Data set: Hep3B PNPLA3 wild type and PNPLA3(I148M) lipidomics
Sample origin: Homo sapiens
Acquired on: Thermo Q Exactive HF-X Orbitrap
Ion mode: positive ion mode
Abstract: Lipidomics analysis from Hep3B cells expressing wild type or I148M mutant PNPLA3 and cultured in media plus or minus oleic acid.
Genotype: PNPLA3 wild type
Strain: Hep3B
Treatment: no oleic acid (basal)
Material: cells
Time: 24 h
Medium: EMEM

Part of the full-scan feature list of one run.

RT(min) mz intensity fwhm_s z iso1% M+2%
12.42 659.513 6.9e5 22 - - -
12.43 856.582 4.7e6 4 1 43 -
12.43 858.596 2.3e6 4 - - -
12.43 771.566 1.1e6 6 - - -
12.45 546.524 3.1e6 6 - - -
12.45 744.588 1.9e6 11 - - -
12.45 627.535 1.8e6 9 - - -
12.45 719.542 1.1e6 6 - - -
12.46 655.566 5.7e6 6 1 37 -
12.46 1568.161 3.5e6 6 1 85 -
12.46 564.535 3.2e6 6 - - -
12.46 757.621 2.7e6 8 - - -
12.46 915.595 1.8e6 7 1 84 -
12.46 772.522 1.7e6 8 - - -
12.46 1620.190 8.4e5 4 - - -
12.48 795.570 6.1e6 29 - - -
12.48 728.785 4.5e6 6 - - -
12.48 740.423 4.3e6 7 - - -
12.48 1544.158 3.5e6 17 1 104 -
12.48 1465.167 3.3e6 4 1 87 -
12.48 1518.144 3.2e6 7 1 99 -
12.48 1502.116 2.9e6 9 - - -
12.48 741.437 2.1e6 5 - - -
12.48 729.777 2.0e6 5 - - -
12.49 1506.143 3.1e6 7 1 67 -
12.49 1516.128 2.4e6 7 - - -
12.49 734.941 2.4e6 7 - - -
12.49 1594.177 2.1e6 7 1 145 -
12.49 601.518 1.9e6 6 - - -
12.51 1491.187 2.3e6 5 - - -
12.51 1476.102 1.9e6 5 1 102 -
12.52 1503.119 3.4e6 8 - - -
12.53 818.569 7.8e6 9 1 64 -
12.55 863.635 5.7e6 12 1 43 -
12.55 889.579 4.3e6 6 1 46 -
12.55 760.184 3.9e6 5 1 54 -
12.55 1649.157 2.7e6 6 1 96 -
12.55 1533.162 1.5e6 10 - - -
12.56 214.414 5.1e6 28 - - -
12.56 760.736 3.7e6 13 - - -
12.58 760.964 4.9e6 18 - - -
12.59 1528.131 3.6e6 12 1 95 -
12.59 762.672 3.0e6 18 - - -
12.59 1900.954 2.7e6 10 - - -
12.59 302.793 1.7e6 26 - - -
12.59 780.058 1.6e6 10 - - -
12.59 731.546 1.5e6 6 - - -
12.61 1151.866 3.5e6 9 - - -
12.61 771.573 2.4e6 15 2 94 -
12.62 1578.148 4.0e6 8 1 111 60
12.62 1900.453 2.6e6 8 - - -
12.62 1526.114 2.5e6 6 1 73 -
12.64 651.535 4.4e6 7 1 60 -
12.64 761.986 2.4e6 6 - - -
12.64 1542.144 2.2e6 16 - - -
12.64 1556.149 1.9e6 21 - - -
12.65 767.774 5.2e6 12 - - -
12.65 755.477 5.0e6 13 - - -
12.65 760.411 2.9e6 10 - - -
12.65 1151.365 2.4e6 11 - - -
12.66 760.457 4.7e6 14 1 49 -
12.66 1531.653 3.2e6 12 1 69 -
12.66 1901.453 2.6e6 9 - - -
12.66 780.192 2.2e6 28 - - -
12.66 1164.874 2.1e6 7 - - -
12.66 631.565 1.5e6 7 - - -
12.68 728.604 3.1e6 9 - - -
12.68 551.504 2.1e6 6 - - -
12.69 760.182 2.3e6 8 - - -
12.69 1544.658 2.1e6 13 - - -
12.69 783.638 1.8e6 8 - - -
12.69 787.001 1.3e6 10 - - -
12.72 1574.201 2.6e6 14 - - -
12.72 798.540 2.0e6 30 - - -
12.72 1625.160 1.6e6 6 - - -
12.72 765.599 1.3e6 5 - - -
12.74 786.686 5.7e6 19 - - -
12.74 313.274 1.3e6 5 - - -
12.75 820.585 7.1e6 10 1 57 30
12.75 786.492 2.1e6 9 - - -
12.76 840.575 7.2e6 14 1 67 -
12.76 1572.193 5.5e6 20 1 94 -
12.78 865.579 3.0e6 10 - - -
12.78 787.689 2.9e6 22 - - -
12.78 750.544 2.2e6 8 1 76 -
12.78 1452.101 1.8e6 11 1 82 -
12.81 814.560 5.6e6 12 1 52 -
12.82 1436.069 7.0e6 8 1 102 45
12.84 786.668 3.6e6 18 - - -
12.84 804.622 1.1e6 9 - - -
12.85 740.520 4.2e6 9 1 40 -
12.85 1000.900 2.9e6 5 - - -
12.85 760.201 2.2e6 7 - - -
12.85 780.554 2.0e6 11 1 72 -
12.85 767.769 2.0e6 18 - - -
12.85 1598.202 1.7e6 10 - - -
12.87 570.458 1.2e6 11 - - -
12.88 1531.148 6.6e6 17 1 59 26
12.88 766.749 4.6e6 10 - - -
12.88 920.622 3.0e6 7 1 58 -
